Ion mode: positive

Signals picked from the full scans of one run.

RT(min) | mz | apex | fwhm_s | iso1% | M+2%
7.16 | 163.040 | 1.3e1 | 5 | - | -
7.17 | 185.581 | 4.1e0 | 3 | - | -
7.18 | 360.269 | 4.1e1 | 4 | - | -
7.19 | 135.121 | 1.5e1 | 3 | - | -
7.21 | 102.016 | 9.1e0 | 6 | - | -
7.22 | 675.232 | 1.5e1 | 6 | - | -
7.23 | 241.887 | 2.2e1 | 5 | - | -
7.24 | 370.844 | 4.1e0 | 4 | - | -
7.25 | 145.935 | 1.2e1 | 9 | - | -
7.25 | 130.014 | 8.2e0 | 4 | - | -
7.26 | 176.980 | 8.1e0 | 5 | - | -
7.26 | 598.302 | 7.1e0 | 3 | - | -
7.26 | 114.966 | 1.3e1 | 4 | - | -
7.26 | 141.002 | 1.0e1 | 4 | - | -
7.27 | 137.977 | 8.1e0 | 4 | - | -
7.29 | 100.509 | 2.0e1 | 19 | - | -
7.30 | 171.994 | 2.3e1 | 9 | - | -
7.30 | 303.886 | 1.1e1 | 3 | - | -
7.30 | 149.027 | 3.0e0 | 3 | - | -
7.31 | 115.967 | 2.4e1 | 11 | - | -
7.31 | 102.032 | 9.0e0 | 3 | - | -
7.31 | 153.014 | 7.1e0 | 5 | - | -
7.32 | 199.989 | 1.0e1 | 4 | - | -
7.33 | 139.986 | 1.6e1 | 4 | - | -
7.34 | 158.002 | 2.0e1 | 4 | - | -
7.35 | 143.965 | 1.3e1 | 6 | - | -
7.35 | 142.988 | 6.6e0 | 5 | - | -
7.36 | 102.013 | 8.1e0 | 7 | - | -
7.37 | 111.985 | 2.5e1 | 4 | - | -
7.37 | 153.987 | 9.1e0 | 3 | - | -
7.37 | 112.520 | 6.9e0 | 3 | - | -
7.37 | 227.181 | 6.1e0 | 3 | - | -
7.37 | 112.515 | 8.1e0 | 6 | - | -
7.38 | 396.227 | 2.1e1 | 4 | - | -
7.38 | 110.519 | 5.1e0 | 4 | - | -
7.39 | 111.520 | 1.6e1 | 4 | - | -
7.39 | 114.974 | 1.4e1 | 7 | - | -
7.39 | 126.959 | 1.1e1 | 4 | - | -
7.39 | 117.957 | 1.0e1 | 4 | - | -
7.39 | 100.960 | 6.1e0 | 4 | - | -
7.39 | 101.505 | 6.1e0 | 3 | - | -
7.40 | 158.006 | 1.2e1 | 5 | - | -
7.42 | 127.036 | 8.1e0 | 5 | - | -
7.42 | 169.980 | 1.9e1 | 19 | - | -
7.44 | 129.949 | 6.1e0 | 6 | - | -
7.44 | 102.125 | 5.1e0 | 6 | - | -
7.45 | 171.997 | 2.4e1 | 8 | - | -
7.47 | 143.956 | 1.3e1 | 4 | - | -
7.47 | 117.937 | 1.3e1 | 3 | - | -
7.48 | 241.884 | 2.1e1 | 5 | - | -
7.49 | 159.970 | 1.4e1 | 7 | - | -
7.49 | 274.869 | 5.1e0 | 3 | - | -
7.50 | 158.007 | 1.7e1 | 3 | - | -
7.51 | 111.518 | 1.4e1 | 13 | - | -
7.51 | 199.989 | 8.1e0 | 6 | - | -
7.51 | 287.061 | 5.1e0 | 3 | - | -
7.51 | 555.139 | 4.1e0 | 4 | - | -
7.52 | 145.932 | 1.3e1 | 5 | - | -
7.53 | 115.966 | 1.6e1 | 2 | - | -
7.55 | 159.120 | 4.3e1 | 5 | - | -
7.55 | 696.382 | 2.0e1 | 2 | - | -
7.55 | 768.299 | 1.5e1 | 3 | - | -
7.55 | 166.123 | 5.7e0 | 5 | - | -
7.56 | 362.290 | 4.3e1 | 5 | - | -
7.56 | 1097.558 | 3.4e1 | 3 | - | -
7.56 | 386.173 | 2.7e1 | 6 | - | -
7.57 | 348.278 | 4.1e1 | 4 | - | -
7.57 | 613.306 | 2.8e1 | 4 | - | -
7.57 | 135.117 | 2.7e1 | 4 | - | -
7.57 | 167.144 | 2.2e1 | 4 | - | -
7.57 | 107.089 | 1.6e1 | 3 | - | -
7.57 | 614.293 | 1.1e1 | 4 | - | -
7.57 | 125.095 | 1.0e1 | 5 | - | -
7.58 | 615.310 | 1.3e1 | 3 | - | -
7.58 | 305.097 | 1.1e1 | 4 | - | -
7.59 | 154.989 | 1.5e1 | 4 | - | -
7.59 | 324.097 | 1.4e1 | 4 | - | -
7.59 | 141.965 | 4.1e1 | 4 | - | -
7.59 | 115.964 | 1.8e1 | 10 | - | -
7.59 | 158.001 | 1.6e1 | 6 | - | -
7.60 | 147.118 | 2.4e1 | 3 | - | -
7.60 | 112.974 | 5.5e0 | 5 | - | -
7.60 | 508.385 | 4.1e0 | 4 | - | -
7.61 | 267.068 | 2.7e1 | 3 | - | -
7.61 | 167.150 | 1.6e1 | 6 | - | -
7.62 | 407.176 | 7.1e0 | 2 | - | -
7.63 | 111.984 | 2.6e1 | 7 | - | -
7.63 | 112.956 | 1.1e1 | 3 | - | -
7.64 | 107.081 | 1.1e1 | 7 | - | -
7.66 | 119.087 | 3.1e1 | 4 | - | -
7.66 | 133.101 | 2.5e1 | 7 | - | -
7.66 | 215.164 | 1.0e1 | 3 | - | -
7.66 | 251.076 | 8.1e0 | 4 | - | -
7.66 | 497.209 | 8.1e0 | 2 | - | -
7.67 | 268.076 | 2.3e1 | 4 | - | -
7.67 | 239.076 | 1.8e1 | 4 | - | -
7.67 | 487.241 | 1.4e1 | 2 | - | -
7.68 | 130.005 | 1.2e1 | 2 | - | -
7.69 | 270.080 | 1.6e1 | 4 | - | -
7.70 | 273.076 | 1.7e1 | 5 | - | -
7.70 | 139.989 | 1.5e1 | 12 | - | -
7.70 | 115.969 | 1.3e1 | 4 | - | -
7.70 | 117.960 | 5.2e0 | 7 | - | -
7.70 | 147.967 | 5.1e0 | 5 | - | -
7.70 | 102.010 | 7.1e0 | 4 | - | -
7.70 | 153.955 | 4.1e0 | 5 | - | -
7.71 | 186.960 | 4.0e1 | 3 | - | -
7.72 | 171.143 | 4.1e0 | 6 | - | -
7.73 | 159.967 | 1.4e1 | 6 | - | -
7.73 | 187.954 | 4.1e0 | 6 | - | -
7.74 | 198.155 | 8.1e0 | 3 | - | -
7.74 | 101.010 | 4.1e0 | 5 | - | -
7.75 | 126.956 | 1.0e1 | 4 | - | -
7.75 | 105.071 | 8.1e0 | 2 | - | -
7.75 | 241.882 | 1.5e1 | 6 | - | -
7.75 | 113.017 | 7.1e0 | 4 | - | -
7.77 | 127.967 | 4.1e0 | 3 | - | -
7.77 | 101.503 | 4.1e0 | 4 | - | -
7.79 | 182.976 | 1.7e1 | 5 | - | -
7.80 | 101.067 | 4.1e0 | 3 | - | -
7.81 | 114.969 | 1.4e1 | 4 | - | -
7.81 | 130.007 | 9.5e0 | 4 | - | -
7.81 | 116.970 | 5.1e0 | 4 | - | -
7.81 | 488.233 | 3.0e0 | 2 | - | -
7.83 | 129.953 | 7.1e0 | 4 | - | -
7.84 | 139.988 | 1.8e1 | 5 | - | -
7.84 | 102.013 | 8.8e0 | 3 | - | -
7.84 | 112.515 | 6.1e0 | 6 | - | -
7.85 | 102.009 | 5.1e0 | 8 | - | -
7.86 | 112.959 | 1.3e1 | 6 | - | -
7.86 | 199.990 | 1.1e1 | 2 | - | -
7.86 | 112.521 | 9.4e0 | 8 | - | -
7.86 | 109.026 | 5.1e0 | 4 | - | -
7.86 | 143.955 | 1.2e1 | 5 | - | -
7.87 | 682.276 | 2.6e1 | 5 | - | -
7.87 | 684.265 | 2.2e1 | 6 | - | -
7.87 | 115.965 | 1.8e1 | 5 | - | -
7.87 | 617.222 | 1.3e1 | 6 | - | -
7.88 | 505.285 | 2.4e1 | 3 | - | -
7.88 | 607.311 | 2.0e1 | 5 | - | -
7.88 | 145.929 | 1.7e1 | 6 | - | -
7.88 | 577.225 | 8.1e0 | 4 | - | -
7.89 | 127.039 | 5.1e0 | 4 | - | -
7.92 | 485.275 | 9.4e0 | 4 | - | -
7.92 | 149.956 | 1.1e1 | 4 | - | -
7.93 | 156.966 | 1.8e1 | 7 | - | -
7.93 | 143.957 | 1.6e1 | 5 | - | -
7.93 | 101.010 | 3.1e0 | 5 | - | -
7.94 | 303.890 | 1.4e1 | 9 | - | -
7.94 | 636.219 | 1.1e1 | 6 | - | -
7.94 | 117.934 | 1.1e1 | 5 | - | -
7.94 | 156.971 | 1.1e1 | 4 | - | -
7.94 | 116.970 | 3.0e0 | 4 | - | -
7.96 | 114.973 | 1.3e1 | 7 | - | -
7.96 | 113.017 | 8.1e0 | 6 | - | -
7.97 | 257.226 | 2.9e1 | 5 | - | -
7.97 | 101.508 | 3.0e0 | 7 | - | -
7.97 | 159.967 | 1.7e1 | 8 | - | -
7.97 | 184.986 | 1.7e1 | 5 | - | -
7.97 | 139.984 | 1.6e1 | 3 | - | -
7.97 | 102.509 | 4.1e0 | 6 | - | -
7.98 | 111.518 | 1.4e1 | 6 | - | -
7.98 | 102.034 | 7.2e0 | 4 | - | -
7.98 | 185.981 | 4.1e0 | 6 | - | -
7.99 | 681.276 | 8.1e0 | 4 | - | -
7.99 | 100.012 | 5.1e0 | 6 | - | -
8.00 | 143.962 | 1.8e1 | 3 | - | -
8.00 | 241.884 | 1.7e1 | 6 | - | -
8.01 | 111.983 | 2.4e1 | 6 | - | -
8.01 | 111.517 | 1.5e1 | 7 | - | -
8.01 | 156.965 | 1.4e1 | 11 | - | -
8.02 | 114.079 | 4.1e0 | 7 | - | -
8.02 | 569.313 | 4.1e0 | 6 | - | -
8.02 | 301.250 | 2.7e1 | 4 | - | -
8.05 | 129.962 | 5.1e0 | 3 | - | -
8.05 | 137.973 | 4.1e0 | 4 | - | -
8.06 | 115.966 | 2.3e1 | 13 | - | -
8.06 | 112.963 | 1.1e1 | 3 | - | -
8.06 | 153.014 | 3.0e0 | 5 | - | -
8.06 | 101.508 | 3.0e0 | 7 | - | -
8.07 | 154.993 | 1.7e1 | 6 | - | -
8.07 | 140.999 | 5.1e0 | 3 | - | -
8.07 | 109.019 | 3.0e0 | 3 | - | -
8.08 | 111.986 | 2.9e1 | 4 | - | -
8.08 | 130.008 | 1.4e1 | 9 | - | -
8.08 | 114.976 | 1.1e1 | 6 | - | -
8.09 | 236.943 | 1.2e1 | 2 | - | -
8.09 | 112.520 | 7.1e0 | 3 | - | -
8.09 | 127.971 | 6.1e0 | 7 | - | -
8.09 | 260.873 | 5.1e0 | 5 | - | -
8.10 | 139.990 | 1.6e1 | 4 | - | -
8.13 | 137.961 | 5.1e0 | 4 | - | -
8.13 | 111.521 | 1.6e1 | 8 | - | -
8.15 | 145.926 | 1.3e1 | 6 | - | -
8.15 | 101.010 | 6.1e0 | 3 | - | -
8.16 | 241.884 | 3.1e1 | 4 | - | -
8.17 | 147.935 | 5.1e0 | 3 | - | -
8.18 | 110.019 | 3.2e1 | 56 | - | -
8.18 | 159.962 | 2.3e1 | 6 | - | -
8.18 | 112.956 | 1.3e1 | 4 | - | -
